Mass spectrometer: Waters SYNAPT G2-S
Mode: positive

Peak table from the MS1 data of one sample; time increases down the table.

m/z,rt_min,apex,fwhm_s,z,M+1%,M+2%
1111.381,7.89,1.1e3,8,-,-,-
1180.773,7.89,1.1e3,9,-,-,-
1169.234,7.89,1.1e3,11,-,-,-
936.468,7.89,9.6e2,7,-,-,-
1038.696,7.89,8.8e2,12,-,-,-
1181.727,7.90,1.5e3,17,-,-,-
1169.211,7.90,1.4e3,7,-,-,-
984.758,7.90,1.4e3,12,-,-,-
1168.894,7.90,1.2e3,29,2,99,-
981.600,7.90,9.2e2,8,-,-,-
984.861,7.92,1.6e3,23,-,-,-
1180.904,7.92,8.8e2,10,-,-,-
985.021,7.94,1.5e3,20,-,-,-
995.233,7.94,1.3e3,9,-,-,-
1112.562,7.94,1.2e3,7,-,-,-
1039.848,7.94,1.1e3,9,-,-,-
1100.135,7.94,1.0e3,16,-,-,-
1050.413,7.94,1.0e3,18,-,-,-
1099.435,7.94,1.0e3,16,-,-,-
1098.953,7.94,9.4e2,14,-,-,-
1101.434,7.94,9.0e2,24,-,-,-
102.013,7.94,9.0e2,50,-,-,-
1097.668,7.94,7.4e2,8,-,-,-
1169.880,7.94,6.4e2,7,-,-,-
1181.659,7.97,1.5e3,14,-,-,-
1181.965,7.97,1.3e3,19,-,-,-
1181.695,7.97,1.2e3,12,-,-,-
1168.631,7.97,1.1e3,6,-,-,-
1099.256,7.97,1.0e3,7,-,-,-
984.180,7.97,1.0e3,19,-,-,-
149.023,7.97,9.8e2,6,-,-,-
1099.375,7.97,9.8e2,15,-,-,-
1039.514,7.98,1.9e3,24,-,-,-
1181.767,7.98,1.1e3,10,-,-,-
1040.688,7.98,9.6e2,13,-,-,-
1050.359,7.98,8.2e2,17,2,115,-
158.003,7.98,7.3e2,48,-,-,-
984.601,8.00,1.2e3,11,-,-,-
1049.638,8.00,9.6e2,11,-,-,-
984.071,8.00,9.5e2,10,-,-,-
1180.466,8.00,7.5e2,9,-,-,-
1037.901,8.00,6.9e2,7,-,-,-
259.094,8.02,1.7e3,8,-,-,-
1100.619,8.02,1.6e3,11,-,-,-
1169.338,8.02,1.5e3,18,-,-,-
1050.644,8.02,1.2e3,15,-,-,-
1099.666,8.02,1.1e3,8,-,-,-
1181.519,8.02,9.0e2,22,3,119,-
1100.320,8.03,1.1e3,6,-,-,-
1039.237,8.03,9.4e2,20,-,-,-
984.694,8.05,1.4e3,7,-,-,-
995.235,8.05,1.4e3,5,-,-,-
1100.430,8.05,1.2e3,6,-,-,-
1168.652,8.05,1.2e3,17,-,-,-
1100.727,8.05,1.2e3,26,-,-,-
1167.256,8.05,9.4e2,11,-,-,-
1111.434,8.05,8.8e2,15,-,-,-
1168.526,8.05,7.9e2,13,-,-,-
1182.013,8.05,7.8e2,7,-,-,-
1099.580,8.05,6.7e2,8,-,-,-
1038.239,8.07,8.2e2,17,2,167,-
1039.524,8.11,1.4e3,12,-,-,-
985.491,8.11,8.9e2,8,-,-,-
1039.796,8.11,8.8e2,10,-,-,-
1180.776,8.11,8.3e2,11,-,-,-
1169.137,8.13,1.6e3,9,-,-,-
1169.828,8.13,7.8e2,9,-,-,-
984.965,8.15,9.4e2,8,-,-,-
1100.419,8.15,8.0e2,10,-,-,-
995.287,8.16,7.7e2,14,-,-,-
1099.483,8.18,1.0e3,12,-,-,-
1050.629,8.18,9.1e2,10,-,-,-
145.035,8.20,1.3e3,80,-,-,-
1112.261,8.20,1.2e3,39,-,-,-
1168.205,8.20,1.2e3,18,-,-,-
1169.398,8.20,8.1e2,8,-,-,-
1112.441,8.20,7.8e2,11,-,-,-
146.961,8.20,6.2e2,25,-,-,-
172.170,8.22,1.3e3,7,-,-,-
984.542,8.22,9.0e2,11,-,-,-
1100.900,8.22,8.2e2,13,-,-,-
1038.373,8.22,6.9e2,5,-,-,-
265.131,8.23,9.2e2,86,-,-,-
1100.432,8.23,8.2e2,14,-,-,-
1180.713,8.23,8.1e2,17,-,-,-
935.713,8.23,7.8e2,11,-,-,-
141.959,8.26,1.6e3,128,-,-,-
1111.259,8.26,9.9e2,16,-,-,-
1111.432,8.26,9.5e2,13,-,-,-
1112.149,8.26,9.0e2,16,-,-,-
125.986,8.26,6.9e2,67,-,-,-
1050.638,8.26,5.6e2,19,-,-,-
1100.140,8.28,7.7e2,12,-,-,-
1099.788,8.29,1.4e3,12,-,-,-
1169.713,8.29,6.9e2,11,-,-,-
272.258,8.31,1.6e3,4,-,-,-
1112.329,8.31,1.0e3,16,-,-,-
1099.719,8.31,8.1e2,16,-,-,-
1111.083,8.31,7.0e2,13,-,-,-
156.042,8.33,1.8e3,164,-,-,-
